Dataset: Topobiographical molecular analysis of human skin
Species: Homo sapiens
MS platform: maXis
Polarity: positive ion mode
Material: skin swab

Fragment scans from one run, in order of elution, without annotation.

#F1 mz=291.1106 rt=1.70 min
| m/z | rel. int. |
|---|---|
| 139.0389 | 100 |
| 123.0425 | 40 |
| 207.0656 | 22 |
| 147.0426 | 16 |
| 165.0558 | 12 |
| 115.0558 | 10 |
| 233.0792 | 10 |
| 140.0424 | 9 |
| 249.0768 | 9 |
| 182.0811 | 9 |
| 231.0893 | 8 |
| 111.0444 | 7 |
| 247.9673 | 7 |
| 255.0870 | 7 |
| 273.0798 | 7 |
| 161.0584 | 7 |
| 181.0537 | 7 |
| 166.0562 | 6 |
| 179.0711 | 6 |
| 203.0563 | 6 |
| 265.0677 | 6 |
| 205.0927 | 6 |

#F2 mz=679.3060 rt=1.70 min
| m/z | rel. int. |
|---|---|
| 365.1352 | 100 |
| 337.1046 | 57 |
| 366.1380 | 26 |
| 338.1081 | 18 |
| 338.1906 | 5 |
| 204.9902 | 4 |
| 391.0161 | 4 |
| 149.0553 | 4 |
| 387.1610 | 4 |
| 445.3544 | 3 |
| 336.1571 | 3 |
| 508.1043 | 3 |
| 600.0562 | 3 |
| 653.6042 | 3 |
| 139.0395 | 3 |
| 248.0330 | 3 |
| 415.1144 | 3 |
| 567.9781 | 3 |
| 316.9167 | 3 |
| 450.1461 | 3 |
| 560.8976 | 3 |
| 636.3312 | 3 |

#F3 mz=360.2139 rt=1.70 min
| m/z | rel. int. |
|---|---|
| 163.0746 | 100 |
| 105.0335 | 36 |
| 343.1528 | 15 |
| 164.0780 | 13 |
| 199.0588 | 5 |
| 357.1508 | 5 |
| 92.0596 | 5 |
| 301.0723 | 4 |
| 313.2077 | 4 |
| 216.0930 | 4 |
| 221.1255 | 4 |
| 277.0738 | 4 |
| 333.2000 | 4 |
| 149.0635 | 4 |
| 233.0822 | 4 |
| 254.9695 | 4 |
| 164.1023 | 3 |
| 197.0806 | 3 |
| 203.1044 | 3 |
| 243.1197 | 3 |
| 296.2072 | 3 |
| 358.2217 | 3 |

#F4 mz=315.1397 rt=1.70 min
| m/z | rel. int. |
|---|---|
| 149.0587 | 100 |
| 105.0326 | 26 |
| 150.0612 | 11 |
| 228.9995 | 6 |
| 244.9989 | 5 |
| 91.0589 | 5 |
| 117.0053 | 5 |
| 201.0469 | 5 |
| 221.0339 | 5 |
| 233.2219 | 5 |
| 204.0718 | 5 |
| 212.1018 | 5 |
| 257.0659 | 5 |
| 298.0922 | 4 |
| 313.1127 | 4 |
| 106.0321 | 4 |
| 221.0014 | 4 |
| 245.1202 | 4 |
| 254.0243 | 4 |
| 313.0846 | 4 |
| 313.1549 | 4 |
| 315.1426 | 4 |

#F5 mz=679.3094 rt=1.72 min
| m/z | rel. int. |
|---|---|
| 365.1348 | 100 |
| 337.1036 | 50 |
| 366.1383 | 23 |
| 338.1070 | 16 |
| 367.1424 | 5 |
| 365.0091 | 3 |
| 662.7092 | 3 |
| 478.5783 | 3 |
| 239.0943 | 3 |

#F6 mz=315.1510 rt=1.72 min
| m/z | rel. int. |
|---|---|
| 149.0598 | 100 |
| 105.0326 | 30 |
| 150.0609 | 18 |
| 106.0343 | 9 |
| 149.0870 | 6 |
| 292.9657 | 6 |
| 152.0339 | 5 |
| 213.0005 | 5 |
| 233.0430 | 5 |
| 217.0236 | 5 |
| 250.0224 | 5 |
| 116.0718 | 4 |
| 161.0983 | 4 |
| 199.1431 | 4 |
| 229.1562 | 4 |
| 200.0138 | 4 |
| 245.0146 | 4 |
| 104.0476 | 4 |
| 260.1514 | 4 |
| 313.2220 | 4 |

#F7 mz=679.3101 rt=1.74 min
| m/z | rel. int. |
|---|---|
| 365.1363 | 100 |
| 337.1052 | 57 |
| 366.1401 | 30 |
| 338.1082 | 8 |
| 367.1398 | 8 |
| 660.9958 | 4 |
| 339.1166 | 4 |
| 351.1349 | 4 |
| 301.0795 | 3 |
| 537.4914 | 3 |
| 199.0899 | 3 |
| 335.2249 | 3 |
| 593.0570 | 3 |

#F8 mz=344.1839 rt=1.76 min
| m/z | rel. int. |
|---|---|
| 163.0753 | 100 |
| 105.0335 | 28 |
| 164.0757 | 15 |
| 228.1311 | 5 |
| 106.0360 | 5 |
| 105.0783 | 5 |
| 303.1599 | 4 |
| 342.1255 | 4 |
| 199.0955 | 4 |
| 326.0893 | 4 |
| 247.1448 | 4 |
| 342.0887 | 4 |
| 282.0471 | 3 |
| 325.2210 | 3 |
| 327.1061 | 3 |
| 123.0428 | 3 |
| 341.1994 | 3 |

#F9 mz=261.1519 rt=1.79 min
| m/z | rel. int. |
|---|---|
| 188.0707 | 100 |
| 149.0650 | 39 |
| 173.0120 | 37 |
| 106.0485 | 36 |
| 120.9784 | 36 |
| 183.0330 | 34 |
| 148.1102 | 33 |
| 207.1049 | 33 |
| 177.1368 | 30 |
| 259.2541 | 30 |
| 133.0179 | 29 |
| 173.0591 | 29 |
| 219.1050 | 29 |
| 220.0065 | 29 |
| 105.0680 | 28 |
| 136.0759 | 28 |
| 139.0395 | 28 |
| 130.0605 | 26 |
| 243.0444 | 26 |
| 177.0865 | 25 |
| 188.0975 | 25 |
| 255.0774 | 25 |

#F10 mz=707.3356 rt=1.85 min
| m/z | rel. int. |
|---|---|
| 365.1354 | 100 |
| 366.1379 | 17 |
| 367.1389 | 10 |
| 427.0927 | 7 |
| 135.0457 | 5 |
| 123.0449 | 5 |
| 149.0634 | 5 |
| 505.1599 | 4 |
| 139.0396 | 4 |
| 290.0801 | 4 |
| 438.1504 | 4 |
| 659.1871 | 4 |
| 137.0750 | 4 |
| 150.0595 | 4 |
| 220.1127 | 4 |
| 393.9940 | 4 |
| 454.1243 | 4 |
| 563.1885 | 4 |
| 253.0145 | 4 |
| 281.9266 | 4 |
| 311.0546 | 4 |
| 342.0369 | 4 |

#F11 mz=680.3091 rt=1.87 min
| m/z | rel. int. |
|---|---|
| 365.1344 | 100 |
| 337.1050 | 57 |
| 366.1405 | 23 |
| 338.1100 | 9 |
| 607.5506 | 4 |
| 231.1256 | 3 |
| 665.3012 | 3 |
| 338.2090 | 3 |
| 548.1215 | 3 |
| 678.2715 | 3 |

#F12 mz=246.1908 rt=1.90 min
| m/z | rel. int. |
|---|---|
| 187.0964 | 100 |
| 190.1207 | 21 |
| 192.0363 | 19 |
| 211.0751 | 18 |
| 233.0528 | 18 |
| 147.0475 | 18 |
| 186.0797 | 16 |
| 219.0609 | 16 |
| 229.1391 | 16 |
| 137.0982 | 15 |
| 179.0631 | 15 |
| 85.0285 | 14 |
| 188.1067 | 14 |
| 199.0838 | 14 |
| 244.1149 | 14 |
| 107.0459 | 14 |
| 147.1077 | 14 |
| 149.0578 | 14 |
| 155.1062 | 14 |
| 103.0561 | 13 |
| 227.1290 | 13 |
| 117.0139 | 12 |

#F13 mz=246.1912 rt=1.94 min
| m/z | rel. int. |
|---|---|
| 187.0957 | 100 |
| 188.0984 | 53 |
| 193.1261 | 31 |
| 198.1371 | 28 |
| 174.0203 | 27 |
| 93.0734 | 26 |
| 95.0518 | 25 |
| 147.1126 | 25 |
| 214.1045 | 24 |
| 129.1021 | 22 |
| 144.1021 | 22 |
| 89.0402 | 20 |
| 136.0550 | 20 |
| 162.0661 | 20 |
| 215.0218 | 20 |
| 221.0429 | 20 |
| 221.9157 | 20 |
| 120.0573 | 19 |
| 131.0487 | 19 |
| 214.1626 | 19 |
| 106.0526 | 18 |
| 153.0873 | 18 |

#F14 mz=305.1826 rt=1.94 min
| m/z | rel. int. |
|---|---|
| 285.2723 | 100 |
| 285.1405 | 85 |
| 189.1324 | 70 |
| 248.0989 | 70 |
| 255.1601 | 70 |
| 228.1039 | 65 |
| 143.0808 | 63 |
| 225.0991 | 58 |
| 241.0318 | 58 |
| 129.1032 | 55 |
| 137.0633 | 55 |
| 175.1026 | 55 |
| 209.0941 | 55 |
| 290.0632 | 55 |
| 138.0660 | 52 |
| 244.1936 | 52 |
| 263.1776 | 52 |
| 128.0616 | 50 |
| 147.9457 | 48 |
| 166.0822 | 48 |
| 303.1573 | 45 |

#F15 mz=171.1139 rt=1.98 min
| m/z | rel. int. |
|---|---|
| 141.0553 | 100 |
| 169.0486 | 60 |
| 138.0436 | 28 |
| 169.0884 | 26 |
| 152.1075 | 24 |
| 142.0584 | 23 |
| 118.0465 | 19 |
| 124.0837 | 19 |
| 148.9850 | 17 |
| 109.0292 | 17 |
| 126.0314 | 16 |
| 150.0620 | 16 |
| 111.0419 | 15 |
| 127.0746 | 15 |
| 112.0082 | 14 |
| 131.9813 | 14 |
| 161.0529 | 14 |
| 110.0349 | 14 |
| 121.0485 | 14 |
| 130.0016 | 14 |
| 151.0445 | 14 |
| 123.0825 | 12 |

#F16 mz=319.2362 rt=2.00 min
| m/z | rel. int. |
|---|---|
| 171.1000 | 100 |
| 172.1024 | 11 |
| 207.0689 | 8 |
| 264.0688 | 6 |
| 253.0179 | 6 |
| 241.0907 | 6 |
| 105.0356 | 6 |
| 159.1109 | 5 |
| 213.0847 | 5 |
| 136.0714 | 5 |
| 257.1013 | 5 |
| 227.0783 | 5 |
| 232.0062 | 5 |
| 118.0674 | 5 |
| 150.0645 | 5 |
| 302.1499 | 5 |
| 143.9969 | 4 |
| 171.1396 | 4 |
| 205.0934 | 4 |
| 240.1562 | 4 |
| 261.0341 | 4 |
| 265.1199 | 4 |

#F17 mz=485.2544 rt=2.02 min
| m/z | rel. int. |
|---|---|
| 337.1058 | 100 |
| 171.0979 | 12 |
| 338.1104 | 11 |
| 163.0815 | 9 |
| 177.1026 | 9 |
| 225.0843 | 9 |
| 331.1313 | 8 |
| 339.1129 | 8 |
| 149.0627 | 8 |
| 471.4762 | 8 |
| 309.0279 | 8 |
| 313.0884 | 8 |
| 482.7629 | 8 |
| 435.9354 | 8 |
| 215.1474 | 7 |
| 222.0906 | 7 |
| 336.1830 | 7 |
| 395.7207 | 7 |
| 114.0586 | 7 |
| 276.0359 | 7 |
| 283.1868 | 7 |
| 419.1185 | 7 |

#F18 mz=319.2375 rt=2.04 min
| m/z | rel. int. |
|---|---|
| 171.0988 | 100 |
| 172.1014 | 13 |
| 173.1036 | 12 |
| 188.0753 | 8 |
| 187.1036 | 5 |
| 130.0628 | 5 |
| 287.1653 | 5 |
| 302.2327 | 5 |
| 217.2169 | 5 |
| 105.0355 | 4 |
| 264.8640 | 4 |
| 145.0844 | 4 |
| 201.1203 | 4 |
| 223.1644 | 4 |
| 273.0708 | 4 |
| 111.0256 | 4 |
| 150.0596 | 4 |
| 189.1222 | 4 |
| 238.1821 | 4 |
| 276.0159 | 4 |
| 286.1857 | 4 |
| 120.0835 | 4 |

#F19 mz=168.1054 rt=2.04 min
| m/z | rel. int. |
|---|---|
| 149.1167 | 100 |
| 150.1216 | 41 |
| 111.0075 | 35 |
| 117.0901 | 33 |
| 126.0299 | 31 |
| 141.0520 | 30 |
| 125.0580 | 25 |
| 98.0380 | 14 |
| 142.0329 | 14 |
| 151.0385 | 13 |
| 125.9867 | 13 |
| 132.1113 | 13 |
| 105.0355 | 12 |
| 113.0627 | 12 |
| 143.9968 | 12 |
| 151.0735 | 12 |
| 161.0150 | 12 |
| 109.0319 | 11 |
| 131.1093 | 11 |
| 135.0481 | 11 |
| 148.0376 | 11 |
| 154.0240 | 11 |

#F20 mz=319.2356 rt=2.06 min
| m/z | rel. int. |
|---|---|
| 171.0992 | 100 |
| 172.1017 | 11 |
| 137.0610 | 5 |
| 167.0635 | 4 |
| 173.1316 | 4 |
| 234.0911 | 4 |
| 157.9093 | 4 |
| 173.1076 | 4 |
| 231.0712 | 4 |
| 116.0696 | 4 |
| 221.0635 | 3 |
| 226.0636 | 3 |
| 166.0489 | 3 |
| 265.0937 | 3 |
| 178.0695 | 3 |

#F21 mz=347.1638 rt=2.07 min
| m/z | rel. int. |
|---|---|
| 185.0808 | 100 |
| 153.0525 | 32 |
| 154.0615 | 30 |
| 110.0364 | 22 |
| 139.0360 | 21 |
| 125.0610 | 19 |
| 149.0626 | 14 |
| 199.0280 | 13 |
| 195.0595 | 12 |
| 111.0423 | 12 |
| 165.0538 | 12 |
| 193.0515 | 11 |
| 163.0752 | 11 |
| 186.0851 | 10 |
| 228.0589 | 9 |
| 127.0406 | 9 |
| 164.0871 | 8 |
| 317.1363 | 8 |
| 191.0347 | 8 |
| 323.1982 | 8 |
| 345.2088 | 8 |
| 155.0679 | 8 |

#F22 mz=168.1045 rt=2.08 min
| m/z | rel. int. |
|---|---|
| 149.1189 | 100 |
| 131.1065 | 20 |
| 151.0402 | 18 |
| 117.0904 | 12 |
| 111.0079 | 11 |
| 150.1216 | 11 |
| 112.0502 | 9 |
| 141.0548 | 8 |
| 165.1611 | 7 |
| 134.0725 | 6 |
| 134.0978 | 6 |
| 98.9759 | 6 |
| 118.0918 | 6 |
| 125.0600 | 6 |
| 166.1027 | 6 |
| 166.1437 | 6 |
| 149.0117 | 6 |
| 109.0256 | 6 |
| 129.0941 | 5 |
| 148.0430 | 5 |
| 161.0149 | 5 |
| 166.0514 | 5 |

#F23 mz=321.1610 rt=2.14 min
| m/z | rel. int. |
|---|---|
| 171.0986 | 100 |
| 319.1361 | 43 |
| 172.1021 | 27 |
| 189.1325 | 7 |
| 110.0724 | 7 |
| 147.1054 | 7 |
| 222.1232 | 7 |
| 277.1203 | 7 |
| 319.1884 | 7 |
| 205.9622 | 6 |
| 279.9973 | 6 |
| 171.0043 | 6 |
| 233.0733 | 6 |
| 241.1523 | 6 |
| 295.1715 | 6 |
| 297.0018 | 6 |
| 173.1063 | 6 |
| 208.9403 | 6 |
| 264.1365 | 6 |

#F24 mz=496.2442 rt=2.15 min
| m/z | rel. int. |
|---|---|
| 185.0809 | 100 |
| 209.0786 | 22 |
| 227.0941 | 21 |
| 170.0587 | 19 |
| 263.0972 | 17 |
| 125.0614 | 16 |
| 153.0555 | 15 |
| 154.0650 | 14 |
| 205.0531 | 13 |
| 281.1001 | 13 |
| 348.1312 | 11 |
| 281.1363 | 10 |
| 443.1423 | 10 |
| 197.0825 | 10 |
| 139.0397 | 10 |
| 488.9113 | 10 |
| 206.0508 | 9 |
| 155.1261 | 9 |
| 277.0642 | 9 |
| 301.9668 | 9 |
| 124.0350 | 8 |
| 210.0795 | 8 |

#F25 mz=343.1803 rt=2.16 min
| m/z | rel. int. |
|---|---|
| 163.0754 | 100 |
| 105.0337 | 64 |
| 164.0782 | 32 |
| 165.0795 | 10 |
| 181.0469 | 7 |
| 185.0697 | 7 |
| 120.0858 | 7 |
| 155.1113 | 6 |
| 106.0364 | 6 |
| 141.0608 | 5 |
| 171.1019 | 5 |
| 220.1336 | 5 |
| 110.0360 | 5 |
| 273.1006 | 5 |
| 98.0643 | 5 |
| 213.1660 | 5 |
| 286.6906 | 5 |
| 149.0579 | 5 |
| 213.1167 | 5 |
| 214.1105 | 5 |
| 227.1772 | 5 |
| 231.1772 | 5 |

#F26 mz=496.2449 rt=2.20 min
| m/z | rel. int. |
|---|---|
| 185.0812 | 100 |
| 227.0918 | 31 |
| 153.0549 | 25 |
| 281.1008 | 19 |
| 317.1233 | 19 |
| 186.0863 | 19 |
| 209.0822 | 18 |
| 210.0799 | 17 |
| 299.1105 | 15 |
| 197.0809 | 14 |
| 311.1108 | 10 |
| 111.0402 | 10 |
| 170.0603 | 9 |
| 195.0622 | 7 |
| 282.1011 | 6 |
| 111.0591 | 6 |
| 325.0881 | 6 |
| 347.1326 | 6 |
| 125.0756 | 6 |
| 165.0538 | 6 |
| 241.1429 | 6 |
| 336.2082 | 6 |

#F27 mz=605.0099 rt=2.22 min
| m/z | rel. int. |
|---|---|
| 365.1309 | 100 |
| 356.1478 | 90 |
| 599.2843 | 85 |
| 337.1624 | 84 |
| 422.2034 | 71 |
| 599.6271 | 64 |
| 512.2466 | 60 |
| 598.9545 | 53 |
| 182.0825 | 53 |
| 340.2050 | 46 |
| 365.6622 | 41 |
| 209.1013 | 40 |
| 286.1332 | 40 |
| 422.7181 | 38 |
| 514.2454 | 36 |
| 165.0529 | 36 |
| 388.1958 | 35 |
| 366.1412 | 33 |
| 592.9350 | 33 |
| 495.2355 | 33 |
| 471.2785 | 32 |

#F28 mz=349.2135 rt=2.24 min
| m/z | rel. int. |
|---|---|
| 185.0807 | 100 |
| 186.0856 | 19 |
| 125.0603 | 19 |
| 153.0523 | 17 |
| 154.0604 | 10 |
| 139.0384 | 8 |
| 170.0578 | 8 |
| 127.0393 | 7 |
| 291.2090 | 5 |
| 120.0814 | 5 |
| 138.0334 | 5 |
| 335.1884 | 5 |
| 223.0675 | 5 |
| 149.0578 | 4 |
| 155.0656 | 4 |
| 231.1227 | 4 |
| 237.0880 | 4 |
| 116.9431 | 4 |
| 147.0307 | 4 |
| 175.1500 | 4 |
| 215.1327 | 4 |
| 229.0960 | 4 |

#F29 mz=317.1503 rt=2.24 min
| m/z | rel. int. |
|---|---|
| 149.0594 | 100 |
| 197.0801 | 68 |
| 263.0931 | 49 |
| 281.1012 | 46 |
| 209.0813 | 45 |
| 194.0561 | 40 |
| 105.0337 | 30 |
| 227.0886 | 30 |
| 251.0925 | 26 |
| 150.0615 | 25 |
| 167.0712 | 17 |
| 235.0959 | 13 |
| 123.0460 | 13 |
| 106.0372 | 12 |
| 252.0947 | 12 |
| 264.0952 | 12 |
| 208.0752 | 11 |
| 182.0516 | 11 |
| 185.0797 | 11 |
| 205.1227 | 11 |
| 198.0812 | 11 |
| 253.1094 | 11 |

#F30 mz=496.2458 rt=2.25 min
| m/z | rel. int. |
|---|---|
| 185.0817 | 100 |
| 209.0805 | 43 |
| 227.0927 | 33 |
| 281.1017 | 32 |
| 153.0539 | 28 |
| 133.0502 | 22 |
| 317.1230 | 21 |
| 125.0603 | 18 |
| 299.1099 | 15 |
| 251.0895 | 13 |
| 311.1095 | 13 |
| 182.0580 | 12 |
| 154.0622 | 12 |
| 187.0792 | 12 |
| 406.1173 | 12 |
| 347.1376 | 11 |
| 221.0784 | 11 |
| 280.0217 | 11 |
| 145.0509 | 10 |
| 195.0577 | 10 |
| 267.1200 | 10 |
| 139.0748 | 10 |

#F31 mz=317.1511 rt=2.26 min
| m/z | rel. int. |
|---|---|
| 149.0599 | 100 |
| 105.0339 | 44 |
| 197.0818 | 35 |
| 227.0911 | 33 |
| 194.0573 | 32 |
| 167.0687 | 26 |
| 281.1026 | 26 |
| 150.0650 | 17 |
| 209.0806 | 16 |
| 251.0893 | 15 |
| 253.1095 | 14 |
| 263.0929 | 13 |
| 163.0360 | 12 |
| 315.1993 | 12 |
| 110.0369 | 12 |
| 195.0610 | 11 |
| 235.0933 | 10 |
| 264.0956 | 10 |
| 152.0445 | 10 |
| 183.0666 | 10 |
| 236.1001 | 10 |
| 306.1928 | 9 |

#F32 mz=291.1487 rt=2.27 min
| m/z | rel. int. |
|---|---|
| 123.0444 | 100 |
| 139.0394 | 74 |
| 230.1370 | 67 |
| 273.1118 | 61 |
| 227.1171 | 50 |
| 289.1252 | 47 |
| 178.0590 | 40 |
| 169.1039 | 38 |
| 105.0701 | 36 |
| 198.1287 | 36 |
| 201.1091 | 36 |
| 117.0570 | 35 |
| 172.0902 | 35 |
| 143.0711 | 33 |
| 206.0877 | 33 |
| 115.0523 | 32 |
| 142.0874 | 32 |
| 243.0548 | 32 |
| 155.8127 | 31 |
| 129.0671 | 29 |
| 140.0378 | 29 |
| 160.0602 | 29 |

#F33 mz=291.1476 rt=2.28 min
| m/z | rel. int. |
|---|---|
| 123.0431 | 100 |
| 139.0390 | 81 |
| 230.1384 | 37 |
| 179.0765 | 21 |
| 272.0959 | 21 |
| 165.0554 | 17 |
| 231.1196 | 17 |
| 289.1295 | 17 |
| 189.0914 | 16 |
| 207.0965 | 16 |
| 229.0779 | 16 |
| 230.9625 | 16 |
| 244.1552 | 16 |
| 207.0657 | 15 |
| 248.0895 | 15 |
| 249.0707 | 15 |
| 264.2141 | 15 |
| 273.1136 | 15 |
| 93.0351 | 15 |
| 289.1625 | 15 |
| 270.1187 | 14 |
| 110.0724 | 14 |

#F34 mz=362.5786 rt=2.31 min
| m/z | rel. int. |
|---|---|
| 163.0752 | 100 |
| 105.0330 | 36 |
| 164.0782 | 22 |
| 305.1560 | 19 |
| 343.1610 | 18 |
| 129.1028 | 15 |
| 106.0381 | 13 |
| 171.1102 | 10 |
| 143.1167 | 9 |
| 247.2448 | 7 |
| 197.1812 | 7 |
| 360.1874 | 7 |
| 295.1681 | 6 |
| 339.2043 | 6 |
| 201.0232 | 6 |
| 216.0844 | 6 |
| 352.0817 | 6 |
| 173.0958 | 6 |
| 303.1355 | 6 |
| 346.1233 | 6 |
| 221.0695 | 6 |
| 226.0218 | 6 |

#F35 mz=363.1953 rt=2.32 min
| m/z | rel. int. |
|---|---|
| 163.0752 | 100 |
| 164.0809 | 75 |
| 361.1923 | 50 |
| 106.0380 | 45 |
| 243.0997 | 40 |
| 105.0325 | 30 |
| 305.1604 | 29 |
| 304.1679 | 26 |
| 309.1747 | 26 |
| 104.0455 | 25 |
| 105.0722 | 25 |
| 111.1241 | 25 |
| 183.9676 | 25 |
| 189.1242 | 25 |
| 252.1678 | 25 |
| 282.0736 | 25 |
| 293.1800 | 25 |
| 333.1331 | 25 |
| 130.0650 | 24 |
| 215.0568 | 24 |
| 297.0866 | 24 |
| 143.1176 | 23 |

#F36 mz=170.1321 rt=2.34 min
| m/z | rel. int. |
|---|---|
| 152.1068 | 100 |
| 153.1082 | 21 |
| 110.0598 | 10 |
| 147.0643 | 8 |
| 137.0354 | 8 |
| 115.0586 | 8 |
| 138.0596 | 8 |
| 111.0109 | 7 |
| 125.0940 | 6 |
| 128.1088 | 6 |
| 107.0838 | 6 |
| 99.0443 | 6 |
| 109.0655 | 6 |
| 117.0656 | 6 |
| 123.0813 | 6 |
| 111.0779 | 6 |
| 160.0426 | 6 |
| 111.1187 | 5 |
| 116.0032 | 5 |
| 151.0279 | 5 |
| 130.0088 | 5 |
| 134.0993 | 5 |

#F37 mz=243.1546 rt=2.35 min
| m/z | rel. int. |
|---|---|
| 132.1012 | 100 |
| 197.1289 | 88 |
| 241.1404 | 74 |
| 211.1316 | 35 |
| 153.0925 | 29 |
| 133.1022 | 23 |
| 207.1420 | 21 |
| 141.0626 | 21 |
| 161.0983 | 18 |
| 195.0995 | 17 |
| 169.1194 | 15 |
| 198.1284 | 15 |
| 99.0423 | 13 |
| 129.0651 | 10 |
| 231.0955 | 10 |
| 151.1103 | 10 |
| 225.1215 | 10 |
| 84.0433 | 9 |
| 161.1285 | 9 |
| 175.0685 | 9 |
| 107.0892 | 9 |
| 123.0811 | 9 |

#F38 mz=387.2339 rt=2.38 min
| m/z | rel. int. |
|---|---|
| 371.2266 | 100 |
| 207.1383 | 100 |
| 189.1251 | 26 |
| 123.0801 | 26 |
| 177.1131 | 24 |
| 95.0836 | 22 |
| 161.1321 | 19 |
| 283.1768 | 18 |
| 385.1837 | 17 |
| 133.0819 | 17 |
| 221.1376 | 17 |
| 119.0845 | 17 |
| 151.1552 | 16 |
| 179.1474 | 16 |
| 327.1984 | 13 |
| 149.0948 | 13 |
| 385.2244 | 12 |
| 231.1560 | 11 |
| 165.1050 | 11 |
| 210.0894 | 11 |
| 207.0794 | 10 |
| 307.1156 | 10 |

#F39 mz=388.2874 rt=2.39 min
| m/z | rel. int. |
|---|---|
| 371.2284 | 100 |
| 133.0853 | 50 |
| 177.1116 | 34 |
| 372.2311 | 24 |
| 207.1379 | 24 |
| 221.1395 | 11 |
| 327.2029 | 9 |
| 283.1740 | 9 |
| 208.1380 | 8 |
| 134.0881 | 8 |
| 163.1093 | 5 |
| 161.1357 | 5 |
| 123.0795 | 5 |
| 189.1275 | 4 |
| 149.0937 | 4 |
| 113.0586 | 3 |
| 95.0857 | 3 |
| 239.1537 | 3 |
| 225.1473 | 3 |
| 209.1520 | 3 |
| 265.1644 | 3 |

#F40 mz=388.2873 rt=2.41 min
| m/z | rel. int. |
|---|---|
| 371.2282 | 100 |
| 133.0858 | 32 |
| 372.2303 | 23 |
| 177.1127 | 22 |
| 207.1369 | 10 |
| 283.1748 | 9 |
| 221.1396 | 9 |
| 327.2021 | 8 |
| 373.2315 | 5 |
| 178.1156 | 5 |
| 265.1648 | 4 |
| 134.0875 | 3 |
| 239.1477 | 3 |

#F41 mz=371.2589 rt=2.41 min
| m/z | rel. int. |
|---|---|
| 133.0857 | 100 |
| 177.1127 | 83 |
| 134.0885 | 30 |
| 175.0960 | 19 |
| 195.1244 | 16 |
| 178.1172 | 15 |
| 283.1740 | 15 |
| 327.2011 | 14 |
| 221.1368 | 13 |
| 265.1617 | 13 |
| 89.0591 | 11 |
| 284.1780 | 10 |
| 116.0654 | 9 |
| 151.9898 | 9 |
| 147.0695 | 9 |
| 230.0630 | 8 |
| 310.9076 | 8 |
| 176.0643 | 8 |
| 219.1199 | 8 |
| 243.1262 | 8 |
| 239.1774 | 7 |
| 326.1690 | 7 |

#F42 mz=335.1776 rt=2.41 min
| m/z | rel. int. |
|---|---|
| 149.0589 | 100 |
| 317.1436 | 100 |
| 150.0627 | 84 |
| 105.0318 | 79 |
| 106.0378 | 75 |
| 145.0509 | 73 |
| 166.0837 | 66 |
| 317.0692 | 64 |
| 302.1706 | 55 |
| 309.6888 | 54 |
| 274.1266 | 52 |
| 246.1145 | 48 |
| 333.1552 | 48 |
| 203.1528 | 46 |
| 120.0857 | 45 |
| 151.0662 | 45 |
| 172.1163 | 45 |
| 112.0714 | 43 |
| 320.7261 | 43 |
| 136.0765 | 41 |
| 193.1401 | 41 |
| 237.0574 | 41 |

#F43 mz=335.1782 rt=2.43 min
| m/z | rel. int. |
|---|---|
| 333.1517 | 100 |
| 149.0589 | 97 |
| 317.1371 | 87 |
| 166.0848 | 70 |
| 150.0611 | 63 |
| 171.1156 | 63 |
| 120.0806 | 60 |
| 130.0605 | 52 |
| 193.1369 | 48 |
| 229.1411 | 47 |
| 237.1277 | 45 |
| 108.0480 | 43 |
| 143.1149 | 43 |
| 299.0131 | 43 |
| 205.0359 | 42 |
| 179.0845 | 40 |
| 226.1384 | 40 |
| 275.1545 | 40 |
| 99.0828 | 38 |
| 178.9967 | 38 |
| 265.1521 | 38 |
| 309.1396 | 38 |

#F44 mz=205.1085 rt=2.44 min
| m/z | rel. int. |
|---|---|
| 186.9541 | 100 |
| 127.1162 | 94 |
| 105.0336 | 85 |
| 191.0568 | 85 |
| 194.0834 | 82 |
| 100.9918 | 76 |
| 165.0896 | 76 |
| 163.1132 | 70 |
| 179.0419 | 70 |
| 109.0693 | 67 |
| 186.0689 | 67 |
| 139.0514 | 64 |
| 95.0848 | 61 |
| 145.0173 | 61 |
| 170.0956 | 61 |
| 195.0512 | 61 |
| 165.0257 | 58 |
| 179.0978 | 58 |
| 163.0317 | 52 |
| 189.0448 | 45 |

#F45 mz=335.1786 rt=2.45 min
| m/z | rel. int. |
|---|---|
| 105.0323 | 100 |
| 149.0612 | 73 |
| 317.1363 | 57 |
| 150.0618 | 56 |
| 285.1819 | 46 |
| 184.9397 | 41 |
| 246.9634 | 41 |
| 106.0363 | 40 |
| 121.1031 | 38 |
| 136.0921 | 38 |
| 143.0892 | 38 |
| 243.1353 | 38 |
| 247.0665 | 37 |
| 262.0950 | 37 |
| 273.1529 | 37 |
| 123.0383 | 35 |
| 123.1164 | 35 |
| 151.0671 | 35 |
| 173.1282 | 35 |
| 281.1327 | 35 |
| 133.1028 | 33 |
| 144.0588 | 33 |

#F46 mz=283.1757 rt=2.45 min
| m/z | rel. int. |
|---|---|
| 281.1370 | 100 |
| 251.0822 | 82 |
| 242.0731 | 77 |
| 252.0919 | 77 |
| 227.0739 | 68 |
| 265.1443 | 66 |
| 142.0684 | 46 |
| 243.0919 | 46 |
| 273.0740 | 46 |
| 96.0702 | 45 |
| 105.0314 | 45 |
| 177.1660 | 45 |
| 181.1176 | 45 |
| 218.0704 | 45 |
| 230.9987 | 45 |
| 170.9965 | 43 |
| 179.0020 | 43 |
| 183.1191 | 43 |
| 167.0393 | 41 |
| 247.1323 | 41 |
| 265.0872 | 41 |
| 130.0718 | 39 |

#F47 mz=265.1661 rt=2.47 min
| m/z | rel. int. |
|---|---|
| 247.1331 | 100 |
| 111.0444 | 85 |
| 98.9760 | 68 |
| 193.0869 | 64 |
| 189.0858 | 60 |
| 227.0811 | 57 |
| 206.0648 | 55 |
| 220.1157 | 53 |
| 129.0683 | 49 |
| 155.1053 | 48 |
| 229.1200 | 47 |
| 133.0993 | 44 |
| 159.0787 | 44 |
| 131.0855 | 40 |
| 184.0431 | 40 |
| 211.1086 | 40 |
| 85.0212 | 39 |
| 169.0780 | 39 |
| 233.0763 | 39 |
| 251.0811 | 39 |
| 199.1094 | 37 |
| 205.1184 | 36 |

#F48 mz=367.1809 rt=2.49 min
| m/z | rel. int. |
|---|---|
| 365.1362 | 100 |
| 349.1346 | 14 |
| 121.0381 | 6 |
| 350.1429 | 5 |
| 336.7007 | 4 |
| 305.1423 | 4 |
| 365.2542 | 3 |

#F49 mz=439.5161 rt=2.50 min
| m/z | rel. int. |
|---|---|
| 437.2341 | 100 |
| 434.9781 | 25 |
| 263.1450 | 20 |
| 408.7029 | 18 |
| 221.0752 | 17 |
| 110.0712 | 16 |
| 222.0787 | 13 |
| 129.0998 | 13 |
| 352.1600 | 13 |
| 163.1106 | 12 |
| 253.0921 | 12 |
| 132.1023 | 12 |
| 430.9749 | 11 |
| 435.4724 | 11 |
| 430.4703 | 10 |
| 419.2246 | 10 |
| 421.4579 | 10 |
| 431.2189 | 10 |
| 203.0677 | 10 |
| 430.7153 | 10 |
| 341.1734 | 9 |
| 139.0818 | 9 |

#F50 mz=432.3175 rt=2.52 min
| m/z | rel. int. |
|---|---|
| 415.2539 | 100 |
| 177.1119 | 31 |
| 133.0862 | 26 |
| 416.2556 | 17 |
| 221.1388 | 9 |
| 371.2278 | 7 |
| 265.1631 | 5 |
| 327.1996 | 5 |
| 417.2624 | 5 |
| 397.2437 | 3 |

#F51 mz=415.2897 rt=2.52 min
| m/z | rel. int. |
|---|---|
| 133.0858 | 100 |
| 177.1121 | 58 |
| 221.1375 | 18 |
| 371.2277 | 17 |
| 131.0689 | 13 |
| 372.2312 | 12 |
| 134.0885 | 11 |
| 265.1603 | 11 |
| 251.1002 | 10 |
| 135.0996 | 10 |
| 309.1815 | 10 |
| 407.1849 | 9 |
| 346.1084 | 9 |
| 327.1976 | 8 |
| 397.2684 | 8 |
| 95.0867 | 8 |
| 310.2241 | 8 |
| 377.1012 | 7 |
| 122.0743 | 7 |
| 136.0782 | 7 |
| 168.0713 | 7 |
| 177.1422 | 7 |

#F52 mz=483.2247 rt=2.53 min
| m/z | rel. int. |
|---|---|
| 137.0597 | 100 |
| 316.1220 | 89 |
| 315.1197 | 86 |
| 361.1372 | 83 |
| 125.0956 | 72 |
| 238.1329 | 72 |
| 251.0890 | 72 |
| 267.1581 | 69 |
| 142.1158 | 67 |
| 167.0341 | 67 |
| 221.0526 | 67 |
| 267.1240 | 67 |
| 311.1212 | 67 |
| 176.0615 | 64 |
| 179.0312 | 64 |
| 193.0653 | 64 |
| 215.0597 | 64 |
| 222.0549 | 64 |
| 224.0736 | 64 |
| 227.1021 | 64 |
| 259.1005 | 64 |
| 281.1413 | 64 |

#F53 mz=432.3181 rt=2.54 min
| m/z | rel. int. |
|---|---|
| 415.2546 | 100 |
| 133.0856 | 24 |
| 177.1130 | 23 |
| 416.2584 | 15 |
| 221.1386 | 10 |
| 371.2263 | 6 |
| 327.1997 | 6 |
| 417.2599 | 5 |
| 309.1902 | 4 |
| 265.1646 | 4 |

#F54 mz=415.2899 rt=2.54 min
| m/z | rel. int. |
|---|---|
| 133.0863 | 100 |
| 177.1123 | 69 |
| 221.1388 | 25 |
| 371.2265 | 15 |
| 134.0889 | 10 |
| 283.1785 | 9 |
| 265.1695 | 8 |
| 175.0985 | 6 |
| 219.1302 | 5 |
| 179.1297 | 5 |
| 413.1415 | 5 |
| 239.1509 | 4 |
| 327.2054 | 4 |
| 250.0600 | 4 |
| 96.0566 | 4 |
| 306.1510 | 4 |
| 220.9217 | 4 |
| 222.1427 | 4 |
| 221.0843 | 4 |
| 220.0626 | 4 |
| 275.0555 | 4 |
| 371.0391 | 4 |

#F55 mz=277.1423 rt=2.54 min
| m/z | rel. int. |
|---|---|
| 120.0807 | 100 |
| 166.0866 | 96 |
| 231.1127 | 73 |
| 103.0551 | 20 |
| 149.0602 | 13 |
| 167.0880 | 13 |
| 203.1167 | 13 |
| 149.0190 | 11 |
| 243.1601 | 10 |
| 186.0933 | 10 |
| 125.0178 | 8 |
| 217.0534 | 8 |
| 118.0649 | 8 |
| 232.1208 | 8 |
| 121.0811 | 8 |
| 130.0900 | 8 |
| 224.1396 | 7 |
| 168.0971 | 7 |
| 205.0786 | 7 |
| 240.1714 | 7 |
| 260.1127 | 7 |
| 128.0616 | 6 |

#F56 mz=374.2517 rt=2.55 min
| m/z | rel. int. |
|---|---|
| 321.1720 | 100 |
| 233.1201 | 65 |
| 145.0676 | 43 |
| 189.0953 | 38 |
| 147.0462 | 23 |
| 101.0422 | 17 |
| 277.1413 | 16 |
| 103.0199 | 14 |
| 146.0700 | 13 |
| 190.0989 | 12 |
| 322.1790 | 12 |
| 191.0738 | 9 |
| 235.1144 | 8 |
| 104.0252 | 8 |
| 305.1013 | 7 |
| 99.0248 | 7 |
| 323.1749 | 7 |
| 98.9423 | 7 |
| 100.9978 | 7 |
| 351.0863 | 7 |
| 355.1474 | 7 |
| 98.0977 | 6 |

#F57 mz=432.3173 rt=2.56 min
| m/z | rel. int. |
|---|---|
| 415.2548 | 100 |
| 177.1107 | 33 |
| 416.2556 | 31 |
| 133.0863 | 16 |
| 221.1406 | 15 |
| 371.2363 | 13 |
| 233.0763 | 10 |
| 239.1484 | 9 |
| 259.0782 | 9 |
| 283.1790 | 9 |
| 134.0895 | 9 |
| 430.1894 | 9 |
| 429.1986 | 8 |
| 91.0552 | 7 |
| 327.1965 | 7 |
| 170.0515 | 6 |
| 178.1158 | 6 |
| 192.1024 | 6 |
| 325.1850 | 6 |
| 226.1028 | 6 |
| 246.1424 | 6 |
| 265.1598 | 6 |

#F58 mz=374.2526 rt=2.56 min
| m/z | rel. int. |
|---|---|
| 321.1728 | 100 |
| 145.0671 | 65 |
| 147.0466 | 32 |
| 233.1203 | 32 |
| 322.1749 | 26 |
| 191.0743 | 21 |
| 103.0211 | 18 |
| 189.0948 | 18 |
| 277.1455 | 16 |
| 234.1218 | 15 |
| 160.1156 | 14 |
| 146.0703 | 10 |
| 148.0532 | 10 |
| 190.0951 | 10 |
| 242.1524 | 10 |
| 99.0259 | 10 |
| 151.0744 | 10 |
| 278.1421 | 9 |
| 281.1361 | 7 |
| 101.0394 | 7 |
| 185.0912 | 7 |
| 101.0067 | 7 |

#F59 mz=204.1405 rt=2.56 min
| m/z | rel. int. |
|---|---|
| 158.1175 | 100 |
| 159.1191 | 13 |
| 149.0966 | 10 |
| 141.0907 | 9 |
| 188.1030 | 8 |
| 132.1009 | 7 |
| 188.0785 | 7 |
| 142.0945 | 6 |
| 161.9978 | 6 |
| 102.0504 | 6 |
| 113.1156 | 6 |
| 184.1403 | 6 |
| 151.0793 | 6 |
| 145.1024 | 5 |
| 189.0914 | 5 |
| 116.9989 | 5 |
| 179.1031 | 5 |
| 143.1040 | 5 |
| 186.1096 | 4 |

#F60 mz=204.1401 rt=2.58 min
| m/z | rel. int. |
|---|---|
| 158.1176 | 100 |
| 143.1070 | 31 |
| 202.1817 | 15 |
| 144.1070 | 8 |
| 159.1216 | 8 |
| 186.1160 | 8 |
| 111.0800 | 7 |
| 181.9613 | 7 |
| 187.0790 | 6 |
| 87.1035 | 6 |
| 119.0855 | 6 |
| 144.0421 | 6 |
| 153.0504 | 6 |
| 140.0636 | 5 |
| 145.1011 | 5 |
| 172.0823 | 5 |
| 175.0815 | 5 |
| 105.0334 | 5 |
| 114.9690 | 5 |
| 133.1050 | 5 |
| 143.0725 | 5 |
| 163.0775 | 5 |
